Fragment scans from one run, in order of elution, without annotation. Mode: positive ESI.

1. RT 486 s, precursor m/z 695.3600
30-100%: [184.0787 / 423.0937 / 451.3428 / 465.3290 / 565.3997 / 621.2812 / 635.4655 / 637.2169 / 651.3948 / 676.7245 / 677.4308 / 678.5939]
5-30%: [607.3340 / 659.4044]

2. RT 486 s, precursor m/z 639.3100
30-100%: [527.1877 / 583.2503]
5-30%: [393.0861 / 394.0904 / 395.0926 / 526.1845 / 582.2469 / 639.3117]
0-5%: [337.0247 / 338.0277 / 339.0298 / 470.1236 / 471.1262 / 525.1790]

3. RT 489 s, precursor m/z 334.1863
30-100%: [101.1083 / 113.1266 / 316.2398 / 317.1657]
5-30%: [97.0783 / 99.0198 / 109.1089 / 148.9529 / 157.0913 / 169.1361 / 171.1727 / 204.2502 / 215.1482 / 299.1718]

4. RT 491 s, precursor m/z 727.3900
30-100%: [613.2707 / 669.3322 / 727.3858]
5-30%: [369.1835]
0-5%: [557.2023]

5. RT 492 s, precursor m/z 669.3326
30-100%: [313.1207 / 369.1833 / 557.2081 / 613.2708 / 669.3330]
5-30%: [181.0264 / 245.0944 / 283.1102]
0-5%: [189.0316 / 227.0476 / 339.1730 / 353.1888 / 383.1990 / 501.1451]

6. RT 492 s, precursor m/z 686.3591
30-100%: [386.2100 / 401.2094]
5-30%: [133.0870 / 174.0318 / 179.0100 / 184.0735 / 226.0629 / 230.0943 / 241.0605 / 245.0949 / 369.1811 / 457.1476 / 613.2576 / 627.5331]

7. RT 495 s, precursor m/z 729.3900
30-100%: [670.4374 / 671.4175]
5-30%: [669.6090]
0-5%: [711.4214]

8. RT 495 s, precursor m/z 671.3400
30-100%: [369.1834 / 370.1870 / 371.1895 / 558.2109 / 559.2134 / 614.2734 / 615.2771 / 671.3402]
5-30%: [181.0265 / 283.1102 / 313.1207 / 314.1243 / 557.2088 / 613.2687]

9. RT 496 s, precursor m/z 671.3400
30-100%: [614.4396 / 615.2837]
5-30%: [370.2380 / 558.3121 / 613.6176]
0-5%: [369.2393 / 371.2146 / 559.3013]

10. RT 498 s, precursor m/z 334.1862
30-100%: [101.1236 / 316.2362 / 317.1617]
5-30%: [97.1243 / 99.1212 / 109.1202 / 112.9854 / 157.0676 / 167.0552 / 169.1239 / 171.1857 / 215.1877 / 271.1437 / 299.0941]

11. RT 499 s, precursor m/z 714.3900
30-100%: [613.2703 / 669.3325]
5-30%: [369.1834 / 557.2078]
0-5%: [184.0739]

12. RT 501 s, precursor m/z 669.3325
30-100%: [313.1207 / 369.1833 / 557.2081 / 613.2706 / 669.3331]
5-30%: [181.0265 / 245.0944 / 283.1102]
0-5%: [189.0316 / 227.0474 / 339.1731 / 353.1885 / 383.1994 / 501.1453]

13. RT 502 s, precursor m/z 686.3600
30-100%: [669.4764]
5-30%: [431.1784 / 627.3763 / 650.9196 / 651.5757 / 668.4925]
0-5%: [184.0717 / 430.5298 / 441.3504 / 455.1600 / 468.1317 / 626.5059 / 628.3831 / 642.4692]

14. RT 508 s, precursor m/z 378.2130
30-100%: [319.1830]
5-30%: [97.0132 / 99.1062 / 115.0452 / 141.1273 / 151.1289 / 156.9849 / 248.2116 / 320.2049 / 343.2240 / 360.2394 / 361.2039 / 378.2173]
0-5%: [101.0753]

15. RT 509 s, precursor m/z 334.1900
30-100%: [97.0631 / 316.1989 / 317.1490]
5-30%: [99.0659 / 101.0455 / 109.0934 / 113.0476 / 115.1282 / 149.0699 / 157.1336 / 169.1241 / 171.0637 / 215.1576 / 299.1888]

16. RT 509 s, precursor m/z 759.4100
30-100%: [401.2094 / 701.3594]
5-30%: [241.0630 / 245.0942 / 371.1988 / 402.2131 / 702.3633]
0-5%: [184.0738 / 301.1571 / 645.2957]

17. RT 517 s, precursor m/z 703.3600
30-100%: [401.2094 / 402.2131 / 403.2158]
5-30%: [189.0317 / 241.0628 / 242.0663 / 245.0942 / 246.0974 / 703.3662]
0-5%: [243.0677 / 247.0998 / 301.1583 / 302.1612 / 372.2036]

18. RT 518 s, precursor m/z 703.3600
30-100%: [401.2506 / 402.2053 / 403.1509]
5-30%: [646.2850]
0-5%: [189.0037 / 241.0475 / 245.0594 / 246.0864 / 371.1520 / 372.2040 / 647.3150 / 685.4702]

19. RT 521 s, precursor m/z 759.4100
30-100%: [401.2094 / 701.3599]
5-30%: [184.0734 / 241.0629 / 245.0943 / 283.2636]
0-5%: [123.0412 / 281.0488 / 301.1558 / 371.1987 / 759.4166]

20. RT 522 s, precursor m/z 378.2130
30-100%: [99.0490 / 113.0847 / 115.0478 / 157.0464 / 360.3607 / 361.1945]
5-30%: [97.1190 / 101.0566 / 111.0901 / 123.0529 / 141.1047 / 248.2243 / 318.2240 / 319.2659]

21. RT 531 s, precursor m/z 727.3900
30-100%: [597.3722 / 639.3406 / 667.3480 / 669.3939 / 708.8429 / 709.5877]
5-30%: [267.1501 / 325.1057 / 369.1349 / 409.1885 / 423.2953 / 425.1625 / 427.1953 / 539.3118]

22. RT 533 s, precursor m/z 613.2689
30-100%: [313.1207 / 557.2081 / 613.2708]
5-30%: [181.0265 / 227.0476 / 245.0945 / 283.1103 / 369.1834 / 501.1449]
0-5%: [189.0317 / 257.0580 / 297.1260 / 327.1365 / 383.1994]

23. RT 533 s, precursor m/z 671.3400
30-100%: [369.1832 / 370.1868 / 371.1892 / 558.2107 / 559.2131 / 614.2729 / 615.2767 / 671.3386]
5-30%: [181.0263 / 283.1101 / 313.1205 / 314.1240 / 557.2075 / 613.2697]

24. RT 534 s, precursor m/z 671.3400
30-100%: [614.3723 / 615.2372]
5-30%: [370.1953 / 558.2338 / 613.5401]
0-5%: [369.1850 / 371.2047 / 559.2062 / 593.3500]

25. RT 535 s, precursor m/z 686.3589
30-100%: [669.6065]
5-30%: [459.4028 / 668.8582]
0-5%: [299.3323 / 429.2191 / 431.2065 / 556.2191 / 581.5396 / 625.7108 / 626.6481 / 641.5692 / 650.8902 / 651.5506 / 667.8508]

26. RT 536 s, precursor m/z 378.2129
30-100%: [97.0808 / 99.0498 / 115.0989 / 123.0581 / 141.1163 / 157.0854 / 248.2259 / 318.1137 / 360.3789 / 361.2467]
5-30%: [101.0273 / 111.0716 / 195.1814 / 343.3462]

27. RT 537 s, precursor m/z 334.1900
30-100%: [171.1196 / 215.1422 / 316.2065 / 317.1557]
5-30%: [97.0606 / 101.0669 / 109.0243 / 113.1030 / 115.1457 / 149.1624 / 157.1264 / 167.1554 / 274.2469 / 299.2866]

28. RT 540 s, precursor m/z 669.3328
30-100%: [369.1833 / 557.2079 / 613.2704 / 669.3327]
5-30%: [181.0265 / 195.0422 / 245.0943 / 283.1101 / 313.1206]
0-5%: [189.0316 / 227.0475 / 339.1728 / 383.1987 / 501.1451]

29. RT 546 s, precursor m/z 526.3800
30-100%: [507.4110 / 508.3202]
5-30%: [184.0983 / 185.0969]

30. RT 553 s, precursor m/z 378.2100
30-100%: [97.1057 / 99.0470 / 157.1211 / 360.3558 / 361.2061]
5-30%: [113.1081 / 123.1450 / 141.1321 / 195.1690 / 248.1925 / 318.1724 / 333.3074 / 342.0164 / 343.3183]

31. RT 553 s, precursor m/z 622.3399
30-100%: [562.2714]
5-30%: [503.1745 / 506.3475 / 563.2687 / 587.2701 / 603.4450 / 604.4338 / 605.3380 / 613.7601]
0-5%: [184.0780 / 492.3479 / 508.3417 / 546.3958 / 612.7658]

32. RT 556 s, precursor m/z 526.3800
30-100%: [507.4117 / 508.3939]
5-30%: [184.1043 / 185.0837 / 509.4190]
0-5%: [186.0844 / 506.4258]

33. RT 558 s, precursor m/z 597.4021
30-100%: [219.1930]
5-30%: [579.6878 / 580.4149]
0-5%: [524.3340 / 578.7837]

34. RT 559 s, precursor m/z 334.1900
30-100%: [316.2826 / 317.1913]
5-30%: [97.1094 / 99.1076 / 101.0575 / 111.0681 / 113.1349 / 115.0770 / 149.1303 / 155.1806 / 169.1721 / 215.1494 / 274.2499 / 299.1857]

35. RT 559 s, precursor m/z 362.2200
30-100%: [344.3007 / 345.1766]
5-30%: [100.9840 / 111.0661 / 112.9970 / 115.0894 / 132.1218 / 157.1662 / 181.1482 / 232.0298 / 271.0620 / 299.1089 / 302.0369 / 327.2167]

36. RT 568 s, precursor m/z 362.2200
30-100%: [345.1746 / 362.2239]
5-30%: [97.0582 / 99.1102 / 101.1254 / 113.0995 / 115.0757 / 123.1039 / 132.1617 / 157.1557 / 232.0232 / 285.1736 / 302.1219 / 327.2378]

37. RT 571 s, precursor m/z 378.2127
30-100%: [97.0842 / 99.0374 / 115.0552 / 157.0628 / 318.0670 / 360.2584 / 361.1468]
5-30%: [101.0645 / 111.0854 / 113.0563 / 123.1482 / 141.1235 / 343.2682 / 359.3695]

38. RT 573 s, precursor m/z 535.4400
30-100%: [517.4472]
5-30%: [375.3688 / 377.3473 / 391.3085 / 457.5114 / 467.3799 / 485.4439 / 499.4227 / 503.4075]
0-5%: [143.0546 / 263.2435 / 357.4245 / 393.3705 / 405.2853]

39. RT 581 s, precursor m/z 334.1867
30-100%: [171.1199 / 316.2698 / 317.1358]
5-30%: [97.0851 / 101.1043 / 109.1412 / 113.0811 / 148.9784 / 151.1550 / 157.0882 / 169.0503 / 203.2055 / 204.1066 / 299.2744]

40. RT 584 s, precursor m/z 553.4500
30-100%: [393.3208 / 439.3198 / 521.4343 / 535.4398]
5-30%: [375.3619 / 405.4041 / 421.3328 / 503.4218 / 517.4240]
0-5%: [379.2781 / 391.4409 / 403.3156 / 423.2492 / 493.2872]

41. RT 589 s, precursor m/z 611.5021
30-100%: [309.1999 / 356.0949 / 367.1876 / 473.3519 / 481.2872 / 523.4316 / 551.2629 / 553.3876 / 593.3787 / 594.4362]
5-30%: [283.3270 / 325.2901 / 355.0747 / 365.1284]

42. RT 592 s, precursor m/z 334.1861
30-100%: [316.2057 / 317.1544]
5-30%: [97.0794 / 113.0679 / 115.0517 / 124.9743 / 139.0764 / 149.0754 / 157.1349 / 167.1774 / 169.1092 / 171.1343 / 215.1106 / 299.2424]

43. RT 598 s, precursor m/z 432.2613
30-100%: [415.3432 / 416.2217]
5-30%: [283.2201 / 311.3102 / 345.2727 / 373.1169 / 375.2916 / 377.2058 / 387.3401 / 397.2875 / 414.5018]
0-5%: [321.0349 / 398.1663 / 405.3124]

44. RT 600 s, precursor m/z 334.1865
30-100%: [316.1836 / 317.1505]
5-30%: [97.0381 / 98.9890 / 113.0657 / 115.0510 / 141.1193 / 149.0840 / 157.1567 / 167.0934 / 169.1004 / 171.0222 / 215.1111 / 299.2410]

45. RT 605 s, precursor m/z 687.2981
30-100%: [387.1494 / 575.1732 / 631.2360]
5-30%: [198.9926 / 331.0870 / 519.1109 / 687.2977]
0-5%: [239.0472]

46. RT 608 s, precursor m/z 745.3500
30-100%: [687.3739 / 727.4724 / 728.5464]
5-30%: [184.0426 / 313.3173 / 517.2705 / 571.4035 / 615.4715 / 641.5284 / 657.4953 / 671.4931 / 685.4579 / 686.7555 / 710.3055]

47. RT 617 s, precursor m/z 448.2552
30-100%: [294.3516 / 403.2522 / 413.1533 / 430.3253 / 431.2263]
5-30%: [99.0278 / 141.1669 / 157.0839 / 169.0772 / 290.2637 / 318.1890 / 371.1889 / 415.3829 / 429.3333]

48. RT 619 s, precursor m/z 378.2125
30-100%: [99.0770 / 115.0516 / 123.1254 / 157.1410 / 360.3155 / 361.2132]
5-30%: [111.1177 / 113.0737 / 141.1656 / 248.2409 / 274.2307 / 318.2285 / 343.2834 / 359.3755]

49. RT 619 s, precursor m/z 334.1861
30-100%: [316.2190 / 317.1985]
5-30%: [101.0781 / 109.1393 / 113.0905 / 115.1387 / 127.0366 / 157.1145 / 167.1904 / 169.0897 / 171.1017 / 215.1194 / 274.1983 / 299.0435]

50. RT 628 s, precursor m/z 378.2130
30-100%: [97.0921 / 99.0687 / 156.9820 / 360.2105 / 361.2549]
5-30%: [101.1049 / 111.0676 / 113.0420 / 115.0777 / 137.1449 / 141.1172 / 248.1513 / 317.9837 / 343.1483]

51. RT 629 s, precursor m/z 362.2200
30-100%: [344.3072 / 345.1761]
5-30%: [111.1040 / 113.0277 / 115.0644 / 123.1622 / 132.1748 / 232.1887 / 302.2497 / 306.2148 / 317.2308 / 326.1406 / 327.0993]
0-5%: [287.0602]

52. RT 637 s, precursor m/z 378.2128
30-100%: [97.0931 / 99.0609 / 101.0759 / 115.0577 / 157.1208 / 343.1835 / 360.3534 / 361.2282]
5-30%: [111.1276 / 113.1131 / 123.1275 / 141.1833 / 248.2269 / 318.2206]

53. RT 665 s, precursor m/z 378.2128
30-100%: [99.0819 / 115.1371 / 157.0740 / 248.2146 / 360.2493 / 361.1861]
5-30%: [111.0987 / 113.0839 / 123.1356 / 231.1369 / 318.2670 / 319.2023 / 343.2640 / 359.4193]

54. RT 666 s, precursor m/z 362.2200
30-100%: [344.2861 / 345.1627]
5-30%: [97.1201 / 99.0481 / 101.0529 / 109.0998 / 113.0608 / 123.1293 / 157.0221 / 232.1745 / 299.3060 / 302.2301 / 327.2925]
0-5%: [181.2283]

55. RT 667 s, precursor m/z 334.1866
30-100%: [316.3239 / 317.1525]
5-30%: [97.0708 / 99.1006 / 109.1462 / 111.0958 / 113.0926 / 115.0631 / 157.1341 / 167.1585 / 169.1438 / 171.0424 / 215.1270 / 299.2077]

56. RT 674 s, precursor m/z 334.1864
30-100%: [316.1913 / 317.1338]
5-30%: [97.1021 / 99.1343 / 113.0622 / 115.0840 / 123.1050 / 149.0800 / 157.0462 / 167.1311 / 169.0786 / 171.0621 / 274.2455 / 299.1747]

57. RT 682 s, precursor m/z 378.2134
30-100%: [99.0126 / 115.0864 / 157.1422 / 360.2609 / 361.1501]
5-30%: [97.1329 / 111.0834 / 113.1207 / 123.1096 / 137.1415 / 141.0081 / 248.0928 / 318.2901 / 343.2547]

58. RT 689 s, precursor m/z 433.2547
30-100%: [415.3753 / 416.2774]
5-30%: [313.3032 / 319.2492 / 321.0040 / 333.2512 / 345.2652 / 373.1442 / 375.3176 / 387.3511 / 389.3130 / 397.3159 / 398.3265 / 414.3861]

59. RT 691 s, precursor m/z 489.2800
30-100%: [317.1067 / 335.1170]
5-30%: [123.0417 / 133.0860 / 148.9977 / 204.9814 / 222.9921 / 265.0020 / 353.1280 / 377.1270 / 439.3593 / 471.3834]
0-5%: [283.1166 / 291.1283]

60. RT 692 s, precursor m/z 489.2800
30-100%: [317.1641 / 377.0798 / 471.2198]
5-30%: [335.0492 / 359.3114 / 401.2445 / 429.2003 / 431.2262 / 439.3475 / 445.3605 / 453.4299 / 457.3175 / 472.2214 / 480.7497]

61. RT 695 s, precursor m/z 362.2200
30-100%: [344.4195 / 345.2078]
5-30%: [97.0488 / 101.1238 / 113.0439 / 115.0757 / 157.0819 / 181.0851 / 232.2152 / 285.1745 / 302.2590 / 317.2582 / 327.2518 / 343.4105]

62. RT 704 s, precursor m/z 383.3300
30-100%: [383.3333]
5-30%: [323.2359 / 365.2541]
0-5%: [123.0498 / 137.0544 / 247.2929 / 251.1768 / 253.0508 / 295.1454 / 309.1572 / 324.2875 / 337.3065 / 341.2795 / 347.2322]

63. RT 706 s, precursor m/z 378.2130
30-100%: [99.0712 / 115.0287 / 157.0909 / 343.2276 / 360.2451 / 361.2601]
5-30%: [97.0756 / 101.1345 / 111.0817 / 159.1183 / 171.1481 / 248.2152 / 315.3842 / 318.2386]

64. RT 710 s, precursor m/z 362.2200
30-100%: [345.2207]
5-30%: [97.0924 / 99.0535 / 111.1124 / 113.0413 / 115.0954 / 123.1524 / 132.1514 / 141.1521 / 157.1431 / 215.2326 / 302.1826 / 327.1698 / 344.3305]

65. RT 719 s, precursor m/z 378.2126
30-100%: [97.0287 / 99.0487 / 157.0576 / 360.2483 / 361.1553 / 378.2121]
5-30%: [101.0330 / 111.0543 / 113.0484 / 115.0742 / 123.0657 / 247.9929 / 318.1954 / 359.3503]

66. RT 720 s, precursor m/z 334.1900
30-100%: [316.1832 / 317.1102]
5-30%: [99.1313 / 101.1104 / 111.1363 / 115.1421 / 149.1228 / 155.1369 / 157.1577 / 167.1323 / 169.1473 / 171.0439 / 215.2075 / 299.3025]

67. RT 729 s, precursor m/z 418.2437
30-100%: [401.2638 / 402.2054]
5-30%: [127.1126 / 195.1666 / 275.1826 / 293.2081 / 359.2261 / 361.0377 / 363.1695 / 373.3435 / 383.2701 / 384.1781 / 400.4011 / 410.8228]

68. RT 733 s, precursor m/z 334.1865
30-100%: [316.2494 / 317.1509]
5-30%: [97.1121 / 99.0849 / 101.0554 / 109.0292 / 113.0853 / 115.1093 / 149.0640 / 167.0914 / 169.1789 / 171.0620 / 215.0304 / 299.2341]

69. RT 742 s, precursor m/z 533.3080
30-100%: [515.4545 / 516.3187 / 524.9686]
5-30%: [403.3251 / 409.4437 / 419.3484 / 445.3887 / 459.2862 / 473.2984 / 475.3976 / 489.3911 / 497.4832 / 498.3750 / 514.5739]

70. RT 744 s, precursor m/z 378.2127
30-100%: [97.0628 / 99.0664 / 113.1389 / 115.1107 / 157.0343 / 248.1716 / 360.2845 / 361.1499]
5-30%: [101.1298 / 123.1050 / 141.1792 / 318.1176 / 343.1584 / 359.3204]

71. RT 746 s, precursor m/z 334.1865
30-100%: [316.2602 / 317.1707]
5-30%: [97.1084 / 101.1408 / 113.0356 / 149.0877 / 155.0942 / 157.1661 / 167.1503 / 169.1414 / 171.1646 / 215.1638 / 276.1819 / 299.2390]

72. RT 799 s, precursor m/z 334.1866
30-100%: [316.1998 / 317.1583]
5-30%: [97.0451 / 99.0987 / 101.1069 / 109.0060 / 111.0642 / 113.1240 / 115.1221 / 157.1047 / 169.0989 / 171.1953 / 215.1695 / 299.1303]

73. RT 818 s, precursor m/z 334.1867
30-100%: [316.2764 / 317.1475]
5-30%: [97.0684 / 99.0683 / 100.9883 / 109.0620 / 113.0912 / 115.0494 / 149.1097 / 157.0949 / 169.1703 / 171.1562 / 215.2587 / 299.2848]

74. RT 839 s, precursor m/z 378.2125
30-100%: [97.1093 / 99.0956 / 157.1274 / 360.1775 / 361.2060]
5-30%: [95.1249 / 111.1436 / 113.0783 / 115.1147 / 141.0533 / 155.1800 / 248.2331 / 318.2010 / 343.2257]

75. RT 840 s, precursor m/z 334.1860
30-100%: [97.1035 / 316.2385 / 317.1314]
5-30%: [99.0111 / 101.1172 / 113.0432 / 115.0588 / 157.1096 / 167.0776 / 169.0552 / 171.1079 / 215.2130 / 298.1479 / 299.2195]

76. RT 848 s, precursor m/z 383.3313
30-100%: [365.2693]
5-30%: [123.1269 / 137.1291 / 157.1703 / 209.0688 / 247.2021 / 251.0938 / 253.1182 / 295.1591 / 309.1246 / 323.2832 / 325.0595 / 337.2812 / 347.2731]

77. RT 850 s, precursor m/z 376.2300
30-100%: [99.0538 / 157.1158 / 341.1611 / 359.2146]
5-30%: [97.0986 / 113.0470 / 123.0970 / 141.1225 / 169.2053 / 171.1623 / 299.1083 / 313.1272 / 316.1989 / 357.7286]

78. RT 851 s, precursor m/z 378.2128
30-100%: [99.1068 / 114.0795 / 141.0934 / 157.1129 / 360.2835 / 361.1455]
5-30%: [96.0712 / 101.1154 / 111.0678 / 123.1437 / 248.1682 / 318.2360 / 343.2478 / 359.3717]

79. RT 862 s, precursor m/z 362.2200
30-100%: [344.2932 / 345.1967]
5-30%: [97.0577 / 99.1385 / 101.0413 / 113.0910 / 115.1069 / 123.1246 / 157.1123 / 243.1501 / 299.2655 / 302.3593 / 326.4036 / 327.1940]

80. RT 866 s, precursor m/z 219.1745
30-100%: [159.0450 / 201.0865 / 203.1660]
5-30%: [123.1163 / 161.1692 / 173.1665 / 175.1449 / 177.1758 / 178.0644 / 191.1990]
0-5%: [133.0505 / 147.0474 / 149.0046 / 163.1270]

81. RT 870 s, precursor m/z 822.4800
30-100%: [604.3326]
5-30%: [184.1695 / 386.2249 / 761.9834 / 762.6609 / 763.6588 / 766.5558 / 803.8268 / 804.6070 / 805.6595]
0-5%: [549.5468 / 691.4175 / 692.4652 / 764.5585]

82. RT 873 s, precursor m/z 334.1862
30-100%: [316.1733 / 317.1467]
5-30%: [97.1012 / 99.0273 / 101.0863 / 108.9848 / 113.0932 / 115.1078 / 157.1574 / 171.1563 / 203.1425 / 215.0478 / 274.2468 / 299.1483]

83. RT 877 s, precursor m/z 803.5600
30-100%: [184.0738 / 219.1750 / 220.1781]
5-30%: [123.0412 / 185.0775 / 205.2077 / 221.1818 / 386.1081 / 500.4391 / 624.4398 / 683.5175]
0-5%: [257.7554 / 393.1358 / 413.2673]

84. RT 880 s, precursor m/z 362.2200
30-100%: [344.3409 / 345.1640]
5-30%: [97.1156 / 99.0369 / 101.0561 / 111.0601 / 113.0665 / 115.0752 / 123.0016 / 141.1078 / 157.1284 / 181.1581 / 302.1668 / 327.2046]

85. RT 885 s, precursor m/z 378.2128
30-100%: [99.0215 / 115.1239 / 141.0886 / 157.1063 / 318.2136 / 360.1855 / 361.1584]
5-30%: [101.0723 / 113.0474 / 123.1464 / 248.1736 / 290.2603 / 343.1969 / 359.2829]

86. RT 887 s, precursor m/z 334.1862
30-100%: [316.2509 / 317.1565]
5-30%: [97.1152 / 99.0822 / 101.1242 / 111.1431 / 115.0724 / 149.0817 / 157.1401 / 169.1089 / 171.1487 / 187.1331 / 215.1274 / 299.1962]

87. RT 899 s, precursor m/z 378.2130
30-100%: [99.0165 / 101.0396 / 115.1464 / 157.0192 / 248.1561 / 360.3398 / 361.2047]
5-30%: [95.0784 / 111.0859 / 113.1073 / 137.0782 / 318.2188 / 343.2536 / 359.4431]

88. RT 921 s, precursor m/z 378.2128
30-100%: [97.1111 / 99.0520 / 115.1227 / 157.1003 / 360.2693 / 361.2036]
5-30%: [101.0488 / 111.0592 / 113.0880 / 123.0880 / 141.1256 / 248.1527 / 318.2248 / 343.2923]

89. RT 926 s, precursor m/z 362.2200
30-100%: [344.2806 / 345.2478]
5-30%: [97.0377 / 99.0468 / 111.0498 / 113.0514 / 115.1309 / 123.0629 / 132.1600 / 157.0981 / 215.2441 / 243.1528 / 302.1457 / 327.0166]

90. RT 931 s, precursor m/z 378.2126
30-100%: [97.1338 / 99.0472 / 111.0777 / 115.0795 / 157.1234 / 343.1082 / 360.2772 / 361.2033 / 369.4455]
5-30%: [101.1229 / 113.1486 / 123.0207 / 248.1958 / 318.1610]

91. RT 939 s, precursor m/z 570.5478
30-100%: [225.1840 / 272.2737 / 553.4046]
5-30%: [135.1165 / 149.1193 / 254.2929 / 271.3108 / 283.1391 / 311.2752 / 328.3324 / 371.2549 / 496.5205 / 535.3271 / 552.5032]

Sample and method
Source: Homo sapiens
Acquired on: LTQ Velos ETD
Study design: Plasma lipidomics (LC-MS/MS) and metabolomics of patients with undiagnosed diseases and their family members, compared with a reference population of healthy individuals. Runs include blanks and NIST plasma and pooled QC samples across batches.
Method: LC-MS/MS lipidomics, positive mode
Material: blood plasma
Study: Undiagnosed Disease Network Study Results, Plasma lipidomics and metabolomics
